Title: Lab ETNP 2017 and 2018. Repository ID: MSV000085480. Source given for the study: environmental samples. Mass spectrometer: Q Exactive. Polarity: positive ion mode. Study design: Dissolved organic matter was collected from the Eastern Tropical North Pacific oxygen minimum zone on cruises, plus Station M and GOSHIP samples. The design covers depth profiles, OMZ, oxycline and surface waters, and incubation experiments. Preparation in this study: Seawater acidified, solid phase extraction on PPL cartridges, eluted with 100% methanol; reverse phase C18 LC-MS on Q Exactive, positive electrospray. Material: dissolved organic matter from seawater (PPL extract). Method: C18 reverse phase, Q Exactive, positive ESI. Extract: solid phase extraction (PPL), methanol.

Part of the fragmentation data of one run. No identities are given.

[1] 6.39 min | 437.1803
<pre>
419.1688 100.0
299.1282 96.5
313.1443 89.2
359.1501 74.3
253.1234 71.4
405.1584 69.8
281.1173 68.1
341.1389 65.1
295.1334 64.1
271.1333 63.0
387.1443 62.0
239.1082 60.5
331.1551 59.8
317.1397 57.9
</pre>

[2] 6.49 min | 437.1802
<pre>
359.1498 100.0
405.1574 92.6
313.1440 88.8
341.1388 88.5
299.1287 75.7
281.1173 75.4
419.1644 73.6
253.1231 72.1
387.1440 70.9
267.1382 64.6
215.1080 64.3
173.0958 63.4
327.1593 63.2
271.1333 62.8
</pre>

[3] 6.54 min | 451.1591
<pre>
355.1547 100.0
433.1925 96.0
299.1283 86.5
313.1437 83.3
327.1600 82.4
295.1332 77.7
419.1800 76.7
373.1675 75.2
341.1391 74.4
109.0647 74.0
95.0492 73.4
199.1115 71.7
337.1442 70.7
211.1130 69.9
</pre>

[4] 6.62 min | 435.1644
<pre>
435.1611 100.0
403.1344 10.7
269.1166 8.5
109.0649 7.8
357.1324 7.4
357.1699 7.1
339.1579 6.8
325.1436 6.8
297.1111 6.8
297.1476 6.4
311.1270 6.2
417.1992 6.2
119.0858 6.2
417.1413 6.1
</pre>

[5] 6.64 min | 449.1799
<pre>
449.1843 100.0
417.1560 11.1
311.1279 10.8
371.1472 9.9
431.1635 8.7
109.0650 8.6
325.1437 8.3
385.1664 8.3
297.1490 8.2
293.1175 7.9
325.1813 7.9
265.1224 7.9
211.1110 7.8
283.1341 7.8
</pre>

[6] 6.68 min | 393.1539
<pre>
393.1506 100.0
375.1799 17.0
315.1580 16.0
241.1225 14.0
315.1218 13.6
375.1412 13.0
297.1479 13.0
255.1384 12.5
227.1068 12.1
269.1526 11.7
361.1255 11.7
329.1737 11.3
287.1269 11.2
343.1530 10.7
</pre>

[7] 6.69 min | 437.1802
<pre>
359.1492 100.0
419.1675 93.6
313.1440 88.9
341.1387 84.3
271.1335 74.9
405.1537 71.4
229.1230 67.0
285.1489 63.4
161.0960 62.8
299.1284 62.1
281.1174 61.3
253.1235 60.2
373.1649 59.5
377.1612 59.3
</pre>

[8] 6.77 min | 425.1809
<pre>
329.1391 100.0
347.1494 95.6
301.1440 89.8
269.1175 87.3
287.1284 85.4
315.1233 83.3
241.1231 76.5
227.1071 73.0
273.1125 67.2
375.1426 66.9
407.1695 65.8
297.1126 64.6
255.1029 63.0
231.1025 62.4
</pre>

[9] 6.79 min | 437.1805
<pre>
437.1864 100.0
359.1497 22.3
299.1282 21.7
313.1439 18.2
341.1382 16.3
419.1646 16.0
211.1111 15.6
405.1560 14.8
267.1387 13.4
281.1174 13.1
239.1076 12.8
281.1534 12.7
295.1333 12.7
373.1658 12.6
</pre>

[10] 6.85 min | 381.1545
<pre>
381.1523 100.0
215.1072 24.4
303.1230 23.8
243.1020 22.9
303.1591 22.3
257.1174 21.1
229.1226 21.0
275.1281 19.6
349.1282 19.5
243.1387 19.4
285.1484 18.7
173.0963 17.2
363.1396 16.8
261.1125 16.7
</pre>

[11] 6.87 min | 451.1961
<pre>
451.2018 100.0
313.1441 22.2
267.1387 20.6
295.1335 20.4
355.1548 19.6
373.1658 19.3
327.1586 18.2
433.1877 18.0
341.1397 17.5
173.0963 17.2
135.0807 16.6
177.0920 16.1
419.1803 15.9
419.1316 14.8
</pre>

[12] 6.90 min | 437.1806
<pre>
437.1861 100.0
419.1652 18.6
341.1387 17.6
405.1541 15.7
359.1498 15.4
211.1124 13.8
313.1439 13.3
271.1336 13.1
299.1285 12.9
253.1236 12.6
327.1599 12.2
239.1070 11.4
229.1223 11.4
377.1602 11.2
</pre>
